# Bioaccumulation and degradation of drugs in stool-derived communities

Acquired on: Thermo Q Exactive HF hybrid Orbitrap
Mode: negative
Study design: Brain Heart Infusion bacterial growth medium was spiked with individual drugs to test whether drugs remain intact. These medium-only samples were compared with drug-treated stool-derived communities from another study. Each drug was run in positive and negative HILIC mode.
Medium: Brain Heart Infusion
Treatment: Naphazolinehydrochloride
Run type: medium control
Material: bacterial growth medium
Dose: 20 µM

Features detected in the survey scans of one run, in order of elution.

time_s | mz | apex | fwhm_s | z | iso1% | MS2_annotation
59 | 99.008 | 7.9e6 | 2 | - | - |
59 | 336.130 | 4.0e6 | 4 | 1 | 17 |
59 | 119.023 | 5.7e6 | 5 | - | - |
61 | 117.018 | 6.2e8 | 5 | 1 | 5 |
61 | 89.023 | 1.8e8 | 3 | - | - |
61 | 73.029 | 1.9e7 | 4 | 1 | 4 |
61 | 99.008 | 1.3e7 | 3 | 1 | 5 |
61 | 173.093 | 4.1e6 | 9 | - | - | C7H13N2O3-
61 | 130.087 | 7.8e6 | 6 | 1 | 7 |
61 | 257.028 | 3.0e6 | 5 | 1 | 9 |
61 | 291.120 | 2.6e6 | 5 | 1 | 16 |
61 | 288.965 | 2.1e6 | 5 | - | - |
62 | 117.041 | 1.3e7 | 2 | - | - |
62 | 117.011 | 1.8e6 | 4 | - | - |
63 | 117.011 | 1.9e6 | 3 | - | - |
63 | 118.022 | 2.1e7 | 3 | - | - |
63 | 275.104 | 2.8e6 | 6 | 1 | 15 | C14H15N2O4-
64 | 117.042 | 7.1e6 | 2 | - | - |
64 | 122.024 | 6.3e6 | 6 | 1 | 9 |
64 | 116.997 | 4.0e6 | 5 | - | - |
65 | 133.050 | 2.2e6 | 5 | 1 | 8 | C5H9O4-
65 | 225.088 | 6.6e7 | 5 | 1 | 11 | C10H13N2O4-
66 | 130.087 | 3.9e6 | 3 | - | - |
66 | 451.184 | 3.5e6 | 4 | 1 | 20 |
66 | 485.172 | 2.0e6 | 4 | 1 | 26 |
66 | 238.021 | 1.8e6 | 13 | - | - | C7H12NO4S2-
66 | 259.076 | 1.1e7 | 5 | 1 | 11 | C10H15N2O4S-
66 | 328.188 | 2.8e6 | 20 | - | - | C15H26N3O5-
67 | 453.200 | 2.2e6 | 4 | 1 | 21 |
68 | 227.104 | 3.0e7 | 6 | 1 | 11 | C10H15N2O4-
69 | 188.056 | 1.8e6 | 14 | 1 | 10 | C7H10NO5-
69 | 212.056 | 2.1e6 | 5 | 1 | 10 | C9H10NO5-
71 | 89.024 | 2.8e7 | 8 | - | - |
71 | 112.985 | 9.2e6 | 5 | - | - |
71 | 103.003 | 1.7e6 | 5 | - | - |
73 | 291.099 | 2.5e6 | 6 | 1 | 18 |
74 | 117.019 | 1.2e7 | 7 | - | - | C4H5O4-
75 | 274.120 | 3.7e6 | 9 | 1 | 13 |
76 | 102.055 | 1.8e6 | 2 | - | - |
77 | 164.071 | 2.9e6 | 8 | 1 | 11 | C9H11NO2 [M-H]-
77 | 145.061 | 2.3e6 | 4 | 1 | 6 |
77 | 204.087 | 2.3e6 | 8 | 1 | 9 | C8H14NO5-
77 | 340.188 | 2.1e6 | 19 | - | - | C16H26N3O5-
77 | 207.077 | 2.5e6 | 7 | 1 | 12 |
77 | 112.985 | 9.9e6 | 6 | - | - |
79 | 130.050 | 2.7e7 | 6 | 1 | 5 |
79 | 222.077 | 1.7e6 | 8 | 1 | 13 |
79 | 88.040 | 3.8e6 | 6 | 1 | 4 |
79 | 420.114 | 1.8e6 | 10 | 1 | 18 |
80 | 133.050 | 2.2e7 | 3 | - | - |
80 | 78.918 | 2.8e6 | 2 | - | - |
80 | 80.916 | 3.6e6 | 11 | - | - |
81 | 78.918 | 3.2e6 | 11 | - | - |
82 | 295.094 | 2.9e6 | 9 | - | - |
82 | 249.088 | 2.6e6 | 10 | 1 | 15 | C12H13N2O4-
82 | 253.093 | 1.8e6 | 9 | 1 | 11 |
82 | 112.985 | 1.0e7 | 2 | - | - |
83 | 133.050 | 5.4e7 | 3 | - | - |
83 | 156.066 | 1.3e7 | 4 | - | - |
83 | 159.077 | 2.2e6 | 6 | 1 | 6 |
84 | 225.088 | 2.8e7 | 6 | 1 | 12 | C10H13N2O4-
84 | 261.088 | 5.8e6 | 8 | - | - |
84 | 116.071 | 4.4e6 | 5 | 1 | 7 |
84 | 258.098 | 2.4e6 | 11 | 1 | 13 | C11H16NO6-
84 | 87.008 | 1.8e6 | 2 | - | - |
85 | 188.092 | 2.3e6 | 16 | - | - | C8H14NO4-
85 | 133.050 | 6.2e7 | 5 | 1 | 6 |
87 | 116.071 | 2.9e6 | 4 | - | - |
87 | 156.066 | 2.9e7 | 6 | 1 | 8 |
87 | 210.088 | 7.4e6 | 7 | 1 | 10 | C9H12N3O3-
87 | 256.094 | 1.9e6 | 8 | 1 | 13 |
87 | 161.045 | 2.7e6 | 15 | 1 | 8 | C6H9O5-
88 | 112.985 | 1.2e7 | 6 | - | - |
88 | 184.061 | 1.9e6 | 8 | 1 | 10 | C8H10NO4-
90 | 197.056 | 2.5e6 | 5 | 1 | 8 | C8H9N2O4-
90 | 212.056 | 4.3e6 | 5 | 1 | 9 | C9H10NO5-
91 | 112.985 | 1.3e7 | 2 | - | - |
92 | 89.024 | 3.9e6 | 10 | - | - |
92 | 228.055 | 2.9e6 | 8 | 1 | 6 |
92 | 168.033 | 2.1e6 | 8 | 1 | 4 | C4H10NO4S-
94 | 134.046 | 9.4e6 | 1 | - | - |
94 | 119.034 | 1.0e7 | 2 | - | - |
95 | 112.985 | 1.5e7 | 2 | 1 | 2 |
95 | 87.008 | 7.6e6 | 11 | - | - |
95 | 228.033 | 1.9e6 | 7 | 1 | 9 |
96 | 134.046 | 7.9e7 | 2 | - | - |
97 | 119.034 | 4.2e7 | 5 | 1 | 5 |
97 | 194.996 | 6.7e6 | 6 | 1 | 7 | C5H7O6S-
97 | 151.006 | 1.7e6 | 5 | - | - |
98 | 112.985 | 1.5e7 | 5 | - | - |
98 | 326.172 | 4.7e6 | 5 | 1 | 17 | C15H24N3O5-
98 | 248.040 | 4.3e6 | 5 | 1 | 8 |
98 | 361.162 | 3.6e6 | 4 | 1 | 18 |
98 | 568.299 | 2.3e6 | 4 | 1 | 31 |
98 | 304.115 | 1.9e6 | 6 | 1 | 15 |
98 | 134.046 | 1.0e8 | 3 | 1 | 5 |
98 | 241.119 | 7.8e7 | 6 | 1 | 12 | C11H17N2O4-
98 | 87.008 | 5.1e6 | 2 | - | - |
98 | 375.177 | 2.0e6 | 11 | - | - |
98 | 135.044 | 1.8e6 | 5 | 1 | 5 |
98 | 483.246 | 1.9e7 | 4 | 1 | 26 |
98 | 355.113 | 4.1e6 | 5 | 1 | 14 | C13H18F3N2O6-
99 | 216.051 | 2.3e6 | 4 | 1 | 15 | C8H10NO6-
99 | 184.072 | 1.8e6 | 5 | - | - |
99 | 363.105 | 7.1e6 | 4 | 1 | 16 |
100 | 87.008 | 3.2e6 | 3 | - | - |
100 | 245.060 | 2.9e6 | 5 | 1 | 11 |
100 | 111.019 | 1.6e6 | 3 | - | - |
101 | 485.189 | 2.1e7 | 4 | 1 | 20 |
101 | 331.079 | 3.3e6 | 5 | 1 | 19 |
101 | 116.034 | 2.1e6 | 5 | - | - |
101 | 279.039 | 6.9e6 | 5 | - | - |
101 | 489.130 | 2.0e6 | 3 | 1 | 21 |
101 | 360.105 | 1.8e6 | 4 | - | - |
101 | 243.062 | 7.2e7 | 4 | 1 | 11 |
101 | 281.036 | 2.3e6 | 5 | - | - |
101 | 111.019 | 1.7e6 | 4 | - | - |
102 | 289.068 | 5.1e7 | 5 | 1 | 12 |
102 | 357.055 | 1.1e7 | 4 | 1 | 13 |
102 | 306.058 | 4.3e6 | 5 | 1 | 12 |
102 | 377.120 | 6.3e6 | 5 | 1 | 15 |
102 | 130.087 | 1.7e6 | 6 | - | - |
103 | 135.030 | 3.3e7 | 5 | 1 | 5 | C5H3N4O-
103 | 162.067 | 3.5e6 | 6 | - | - | C8H8N3O-
103 | 116.034 | 1.6e6 | 5 | 1 | 7 |
103 | 457.158 | 5.9e6 | 3 | 1 | 18 |
103 | 300.099 | 2.9e6 | 4 | 1 | 18 |
103 | 276.099 | 2.8e6 | 5 | 1 | 12 | C13H14N3O4-
103 | 508.216 | 2.1e6 | 5 | - | - |
103 | 204.087 | 1.7e6 | 7 | 1 | 14 | C8H14NO5-
103 | 443.142 | 7.7e6 | 3 | 1 | 20 |
103 | 455.142 | 4.7e6 | 3 | 1 | 22 |
104 | 213.088 | 1.3e7 | 4 | 1 | 9 | C9H13N2O4-
104 | 191.019 | 2.2e6 | 10 | - | - | C6H8O7 [M-H]-
105 | 312.095 | 1.2e8 | 5 | 1 | 11 |
105 | 134.046 | 1.7e7 | 4 | - | - |
105 | 211.072 | 1.6e7 | 4 | 1 | 12 | C9H11N2O4-
105 | 380.083 | 6.8e6 | 5 | 1 | 12 |
105 | 480.185 | 5.9e6 | 3 | 1 | 29 |
105 | 266.090 | 4.9e6 | 5 | 1 | 11 |
105 | 112.051 | 1.9e6 | 2 | - | - |
105 | 199.072 | 4.0e7 | 3 | 1 | 8 |
105 | 466.169 | 2.0e7 | 3 | 1 | 20 |
105 | 478.169 | 9.2e6 | 3 | 1 | 22 |
105 | 206.997 | 2.1e6 | 5 | 1 | 8 | C6H7O6S-
106 | 302.066 | 4.8e6 | 4 | 1 | 9 |
106 | 329.085 | 2.3e6 | 4 | 1 | 13 |
106 | 249.055 | 1.6e6 | 4 | - | - | C8H13N2O5S-
106 | 89.024 | 1.8e6 | 4 | - | - |
106 | 259.130 | 2.2e6 | 4 | 1 | 12 |
107 | 133.050 | 1.1e7 | 1 | - | - |
107 | 400.147 | 2.7e6 | 6 | 1 | 16 |
108 | 133.050 | 1.1e7 | 4 | - | - |
108 | 161.045 | 2.5e6 | 3 | - | - | C6H9O5-
109 | 190.928 | 1.7e6 | 27 | - | - |
109 | 89.024 | 1.7e6 | 5 | 1 | 4 |
109 | 130.087 | 1.5e6 | 3 | - | - |
109 | 194.103 | 1.3e7 | 4 | 1 | 8 |
110 | 113.035 | 2.1e6 | 3 | 1 | 5 |
110 | 187.072 | 2.3e6 | 4 | 1 | 9 |
111 | 161.045 | 1.4e7 | 2 | 1 | 7 | C6H9O5-
111 | 112.985 | 8.8e6 | 3 | - | - |
113 | 130.087 | 1.6e6 | 3 | - | - |
113 | 75.008 | 2.9e6 | 11 | 1 | 2 |
113 | 338.172 | 1.7e6 | 7 | 1 | 17 | C16H24N3O5-
114 | 291.099 | 3.0e6 | 3 | 1 | 16 | C14H15N2O5-
114 | 152.057 | 1.6e6 | 3 | 1 | 6 |
114 | 275.104 | 1.2e7 | 3 | 1 | 15 |
114 | 312.157 | 4.3e6 | 4 | 1 | 14 | C14H22N3O5-
114 | 503.215 | 3.9e6 | 3 | 1 | 27 |
114 | 290.115 | 2.9e6 | 3 | 1 | 20 | C14H16N3O4-
115 | 151.025 | 5.1e7 | 2 | 1 | 5 |
115 | 540.268 | 2.0e6 | 3 | 1 | 25 |
115 | 277.156 | 2.8e6 | 3 | 1 | 15 |
116 | 379.137 | 9.5e6 | 3 | 1 | 15 |
116 | 341.097 | 8.8e6 | 5 | 1 | 13 |
116 | 227.103 | 9.7e7 | 5 | 1 | 11 | C10H15N2O4-
116 | 455.215 | 2.7e7 | 4 | 1 | 22 | C20H31N4O8-
116 | 183.113 | 2.0e6 | 5 | 1 | 10 | C9H15N2O2-
116 | 290.100 | 1.7e6 | 5 | - | - |
117 | 112.985 | 1.2e7 | 6 | - | - |
117 | 542.226 | 3.0e6 | 3 | 1 | 35 |
117 | 314.115 | 1.1e7 | 3 | - | - |
117 | 407.167 | 2.5e6 | 4 | 1 | 18 |
117 | 244.083 | 2.1e6 | 8 | 1 | 11 | C10H14NO6-
118 | 89.024 | 1.7e6 | 14 | - | - |
119 | 133.050 | 4.0e6 | 2 | - | - |
119 | 342.240 | 3.5e6 | 3 | 1 | 18 |
119 | 374.209 | 2.0e6 | 6 | 1 | 22 |
120 | 249.136 | 2.2e7 | 3 | 1 | 12 |
120 | 293.049 | 4.1e6 | 7 | 1 | 8 |
120 | 295.141 | 3.5e6 | 3 | 1 | 15 |
120 | 179.056 | 3.4e6 | 7 | 1 | 6 |
120 | 494.262 | 1.3e7 | 3 | 1 | 25 |
120 | 215.033 | 2.1e6 | 7 | 1 | 7 |
122 | 185.045 | 6.4e6 | 4 | 1 | 9 |
122 | 423.235 | 3.6e6 | 3 | 1 | 19 |
122 | 243.171 | 4.3e7 | 3 | 1 | 12 |
122 | 315.120 | 1.7e7 | 6 | 1 | 14 |
122 | 471.262 | 2.5e6 | 3 | 1 | 28 |
122 | 170.057 | 2.4e6 | 5 | 1 | 6 | C6H8N3O3-
122 | 130.087 | 1.9e6 | 16 | - | - |
122 | 487.350 | 1.8e6 | 2 | 1 | 28 |
123 | 174.077 | 2.9e6 | 6 | 1 | 7 | C7H12NO4-
123 | 263.140 | 1.9e6 | 3 | 1 | 15 |
123 | 283.120 | 1.6e6 | 2 | 1 | 20 |
124 | 224.866 | 6.3e6 | 3 | - | - |
125 | 206.997 | 4.2e6 | 3 | 1 | 7 | C6H7O6S-
126 | 259.076 | 1.4e7 | 3 | 1 | 10 | C10H15N2O4S-
126 | 277.156 | 7.0e6 | 3 | 1 | 17 | C15H21N2O3-
126 | 328.224 | 1.9e6 | 4 | 1 | 18 | C16H30N3O4-
126 | 503.288 | 2.9e6 | 3 | 1 | 30 |
126 | 425.277 | 4.3e6 | 3 | 1 | 24 |
127 | 112.985 | 1.1e7 | 6 | - | - |
127 | 267.074 | 6.2e6 | 3 | 1 | 13 |
127 | 261.128 | 2.3e6 | 3 | 1 | 13 |
127 | 184.072 | 1.8e6 | 3 | 1 | 9 | C7H10N3O3-
127 | 228.099 | 1.6e6 | 3 | 1 | 13 |
127 | 233.104 | 4.9e7 | 2 | 1 | 12 |
127 | 91.003 | 4.0e6 | 34 | 1 | 3 |
127 | 235.120 | 2.6e6 | 2 | 1 | 10 |
128 | 144.030 | 3.2e6 | 3 | 1 | 6 |
128 | 625.336 | 1.6e6 | 3 | 1 | 37 |
128 | 268.178 | 3.4e6 | 3 | 1 | 13 | C12H22N5O2-
129 | 112.985 | 9.0e6 | 2 | - | - |
129 | 190.072 | 2.7e6 | 3 | 1 | 10 | C7H12NO5-
129 | 347.098 | 1.9e6 | 2 | 1 | 11 |
130 | 279.110 | 9.2e6 | 2 | 1 | 14 |
130 | 489.272 | 9.0e6 | 3 | 1 | 27 |
130 | 269.081 | 3.2e6 | 2 | 1 | 12 |
130 | 229.098 | 2.2e6 | 2 | - | - | C13H13N2O2-
131 | 314.209 | 1.9e6 | 4 | 1 | 17 | C15H28N3O4-
131 | 525.249 | 2.2e6 | 3 | 1 | 27 |
132 | 150.041 | 1.1e7 | 3 | 1 | 5 |
132 | 255.822 | 4.9e6 | 2 | - | - |
132 | 257.819 | 4.5e6 | 2 | - | - |
132 | 259.816 | 1.6e6 | 2 | - | - |
132 | 197.808 | 1.8e7 | 3 | - | - |
132 | 195.811 | 1.5e7 | 3 | 1 | 2 |
132 | 199.805 | 8.4e6 | 3 | - | - |
132 | 186.018 | 3.7e6 | 2 | - | - |
132 | 412.128 | 2.3e6 | 2 | 1 | 17 |
132 | 376.152 | 1.7e6 | 2 | - | - |
132 | 201.802 | 1.6e6 | 3 | - | - |
132 | 160.841 | 8.8e7 | 2 | - | - |
132 | 395.194 | 4.9e7 | 2 | 1 | 19 | C18H27N4O6-
132 | 164.836 | 2.5e7 | 2 | - | - |
132 | 431.171 | 8.1e6 | 2 | 1 | 17 |
132 | 187.037 | 6.0e6 | 2 | 1 | 5 |
132 | 556.314 | 3.1e6 | 2 | 1 | 28 |
132 | 161.842 | 2.8e6 | 5 | - | - |
132 | 191.019 | 2.8e6 | 3 | 1 | 8 |
132 | 223.072 | 2.4e6 | 2 | 1 | 9 |
132 | 163.839 | 2.2e6 | 5 | - | - |
132 | 356.129 | 1.6e6 | 3 | 1 | 13 |
133 | 229.156 | 5.9e7 | 3 | 1 | 12 | C11H21N2O3-
133 | 334.118 | 2.0e7 | 3 | 1 | 15 |
133 | 265.133 | 1.7e7 | 3 | 1 | 14 | C11H22ClN2O3-
133 | 298.141 | 1.4e7 | 3 | 1 | 13 |
133 | 528.283 | 1.1e7 | 3 | 1 | 32 |
133 | 263.140 | 8.3e6 | 2 | 1 | 12 |
133 | 342.167 | 5.0e6 | 2 | 1 | 13 | C15H24N3O6-
133 | 378.144 | 4.3e6 | 2 | 1 | 15 | C15H25ClN3O6-
133 | 160.007 | 2.3e6 | 2 | - | - |
133 | 299.117 | 2.2e6 | 2 | 1 | 23 | C14H20N2O3 [M+Cl]-
133 | 208.934 | 1.6e6 | 2 | - | - |
133 | 96.969 | 1.8e6 | 4 | - | - |
133 | 336.170 | 1.6e6 | 3 | - | - |
134 | 335.092 | 2.5e6 | 2 | 1 | 13 |
134 | 210.088 | 2.2e6 | 3 | - | - | C9H12N3O3-
135 | 277.083 | 5.2e6 | 3 | 1 | 12 | C13H13N2O5-
135 | 80.974 | 3.0e6 | 3 | - | - |
135 | 293.151 | 2.3e6 | 3 | 1 | 19 |
135 | 134.894 | 1.6e6 | 3 | - | - |
135 | 190.072 | 6.9e6 | 3 | 1 | 8 | C7H12NO5-
135 | 80.974 | 2.7e6 | 2 | - | - |
135 | 288.124 | 9.6e6 | 2 | 1 | 10 |
135 | 324.100 | 7.5e6 | 2 | 1 | 12 |
135 | 128.035 | 5.5e6 | 4 | 1 | 6 |
135 | 391.209 | 3.5e6 | 4 | - | - |
135 | 313.060 | 2.9e6 | 3 | 1 | 16 |
135 | 236.044 | 1.9e6 | 2 | - | - |
135 | 297.105 | 1.6e6 | 2 | 1 | 14 |
136 | 160.842 | 1.1e8 | 3 | - | - |
136 | 162.838 | 1.0e8 | 5 | - | - |
136 | 164.836 | 3.4e7 | 3 | 1 | 3 |
136 | 243.065 | 7.3e6 | 2 | 1 | 10 | C9H12ClN4O2-
136 | 158.846 | 6.7e6 | 5 | - | - |
136 | 261.128 | 6.4e6 | 2 | 1 | 12 |
136 | 342.167 | 5.3e6 | 2 | 1 | 16 | C15H24N3O6-
136 | 378.144 | 4.3e6 | 2 | 1 | 20 | C15H25ClN3O6-
136 | 108.901 | 3.7e6 | 2 | - | - |
136 | 211.072 | 3.4e6 | 2 | - | - |
136 | 185.056 | 2.7e6 | 2 | 1 | 11 |
136 | 366.090 | 2.1e6 | 2 | 1 | 10 |
136 | 215.033 | 2.0e6 | 6 | 1 | 5 |
136 | 330.113 | 1.9e6 | 2 | 1 | 12 |
136 | 227.049 | 4.6e6 | 2 | 1 | 8 | C9H11N2O3S-
136 | 110.898 | 2.7e6 | 2 | - | - |
136 | 250.060 | 2.6e6 | 2 | - | - |
136 | 128.958 | 2.2e6 | 2 | - | - |
136 | 215.103 | 2.0e6 | 2 | - | - |
136 | 190.018 | 1.6e6 | 2 | - | - |
137 | 383.230 | 3.9e7 | 2 | 1 | 20 | C18H31N4O5-
137 | 112.985 | 6.6e6 | 2 | - | - |
137 | 419.207 | 6.4e6 | 1 | 1 | 18 |
137 | 207.088 | 4.4e6 | 3 | 1 | 11 |
137 | 326.209 | 4.2e6 | 5 | 1 | 16 | C16H28N3O4-
137 | 459.229 | 3.2e6 | 3 | 1 | 23 |
137 | 350.185 | 1.6e6 | 2 | - | - |
137 | 203.082 | 2.4e7 | 2 | 1 | 12 |
137 | 277.015 | 2.4e6 | 2 | - | - |
137 | 164.071 | 1.3e8 | 2 | 1 | 10 | C9H10NO2-
137 | 287.044 | 1.2e7 | 2 | 1 | 14 |
137 | 147.044 | 2.2e6 | 2 | - | - |
137 | 371.005 | 1.9e6 | 2 | 1 | 14 |
137 | 214.083 | 1.9e6 | 3 | - | - |
138 | 248.033 | 2.5e7 | 2 | 1 | 11 |
138 | 331.995 | 2.6e6 | 2 | 1 | 13 |
138 | 118.930 | 2.1e6 | 3 | - | - |
138 | 415.956 | 1.6e6 | 2 | 1 | 14 |
138 | 252.147 | 5.0e6 | 2 | 1 | 11 |
138 | 298.152 | 3.6e6 | 2 | 1 | 14 | C12H20N5O4-
138 | 112.985 | 2.8e6 | 2 | - | - |
139 | 128.959 | 4.6e7 | 3 | 1 | 2 |
139 | 91.003 | 3.6e6 | 15 | - | - |
139 | 212.921 | 2.1e6 | 3 | - | - |
139 | 130.086 | 5.2e7 | 2 | 1 | 6 |
139 | 214.048 | 1.0e7 | 2 | 1 | 7 |
139 | 296.882 | 4.8e6 | 3 | 1 | 5 |
139 | 380.844 | 2.6e6 | 3 | 1 | 6 |
139 | 299.138 | 1.6e6 | 2 | - | - |
140 | 151.060 | 2.2e6 | 2 | 1 | 6 |
142 | 227.140 | 3.0e7 | 3 | 1 | 12 |
142 | 330.204 | 1.8e6 | 3 | 1 | 15 | C15H28N3O5-
142 | 344.219 | 1.6e6 | 4 | 1 | 16 | C16H30N3O5-
142 | 180.066 | 7.9e6 | 2 | 1 | 9 |
142 | 112.985 | 7.7e6 | 5 | - | - |
142 | 407.204 | 5.2e6 | 3 | 1 | 19 |
142 | 193.073 | 3.7e6 | 2 | 1 | 8 |
143 | 215.033 | 1.1e7 | 2 | 1 | 7 |
143 | 179.056 | 9.8e6 | 3 | 1 | 7 |
143 | 300.193 | 6.2e6 | 2 | 1 | 14 | C14H26N3O4-
143 | 276.018 | 4.3e6 | 2 | 1 | 8 |
143 | 225.061 | 3.1e6 | 3 | 1 | 8 |
143 | 320.162 | 2.9e6 | 2 | 1 | 15 |
143 | 89.024 | 2.9e6 | 3 | - | - |
143 | 316.188 | 2.9e6 | 2 | 1 | 15 | C14H26N3O5-
143 | 309.134 | 3.9e6 | 2 | 1 | 12 |
143 | 282.085 | 3.8e6 | 2 | 1 | 13 |
143 | 273.157 | 3.6e6 | 2 | 1 | 11 | C11H21N4O4-
143 | 318.149 | 2.9e6 | 2 | 1 | 14 | C13H24N3O4S-
143 | 133.050 | 2.8e6 | 4 | 1 | 6 |
143 | 116.034 | 2.3e6 | 2 | 1 | 4 |
143 | 319.162 | 2.2e6 | 2 | - | - |
143 | 215.103 | 2.1e6 | 2 | 1 | 11 |
143 | 284.125 | 1.7e6 | 2 | 1 | 15 | C12H18N3O5-
143 | 247.112 | 8.5e6 | 2 | 1 | 10 | C10H19N2O3S-
143 | 328.152 | 5.7e6 | 3 | 1 | 15 |
144 | 162.077 | 2.8e6 | 2 | 1 | 6 |
144 | 574.337 | 1.7e6 | 4 | 1 | 33 |
145 | 406.220 | 1.9e6 | 2 | 1 | 18 |
145 | 286.177 | 1.6e7 | 3 | 1 | 15 | C13H24N3O4-
145 | 215.140 | 1.2e7 | 3 | 1 | 11 |
145 | 130.014 | 1.8e6 | 3 | 1 | 5 |
146 | 560.276 | 3.7e6 | 3 | 1 | 30 |
146 | 395.204 | 3.4e6 | 3 | 1 | 20 |
146 | 322.154 | 2.6e6 | 3 | 1 | 14 | C13H25ClN3O4-
146 | 466.241 | 2.2e6 | 3 | 1 | 22 |
146 | 119.034 | 4.0e7 | 5 | - | - | C4H7O4-
146 | 299.098 | 7.5e6 | 6 | 1 | 12 |
146 | 190.072 | 2.3e6 | 3 | 1 | 10 |
146 | 148.043 | 1.7e7 | 2 | 1 | 5 |
146 | 160.061 | 1.1e7 | 2 | 1 | 6 | C6H11NO4 [M-H]-
146 | 155.009 | 3.1e6 | 2 | - | - |
146 | 211.028 | 2.9e6 | 3 | 1 | 8 |
146 | 340.125 | 2.3e6 | 2 | 1 | 15 |
146 | 111.019 | 1.9e6 | 1 | 1 | 5 |
146 | 328.107 | 1.8e6 | 2 | 1 | 14 |
147 | 215.033 | 2.2e7 | 3 | 1 | 6 |
147 | 112.985 | 9.4e6 | 3 | - | - |
147 | 235.109 | 5.0e6 | 2 | 1 | 15 |
147 | 114.019 | 3.9e6 | 2 | 1 | 4 |
147 | 265.119 | 2.8e6 | 3 | 1 | 14 | C13H18N2O4 [M-H]-
147 | 415.172 | 2.1e6 | 2 | 1 | 20 |
147 | 197.012 | 2.1e6 | 3 | 1 | 5 |
147 | 231.932 | 3.7e6 | 3 | - | - |
147 | 120.037 | 1.6e6 | 6 | - | - |
148 | 330.204 | 4.1e6 | 3 | 1 | 17 | C15H28N3O5-
148 | 650.389 | 2.7e6 | 3 | 1 | 32 |
148 | 216.087 | 2.2e6 | 3 | 1 | 11 |
149 | 116.928 | 3.9e6 | 3 | - | - |
149 | 293.049 | 3.7e6 | 5 | 1 | 9 |
149 | 185.056 | 2.7e6 | 2 | 1 | 8 | C7H9N2O4-
149 | 328.045 | 2.6e6 | 2 | 1 | 10 |
149 | 229.083 | 2.6e6 | 2 | 1 | 10 | C9H13N2O5-
149 | 128.034 | 2.6e6 | 2 | - | - | C5H6NO3-
149 | 144.923 | 2.4e6 | 2 | - | - |
149 | 201.124 | 1.1e7 | 2 | 1 | 11 |
149 | 381.188 | 5.9e6 | 2 | 1 | 17 |
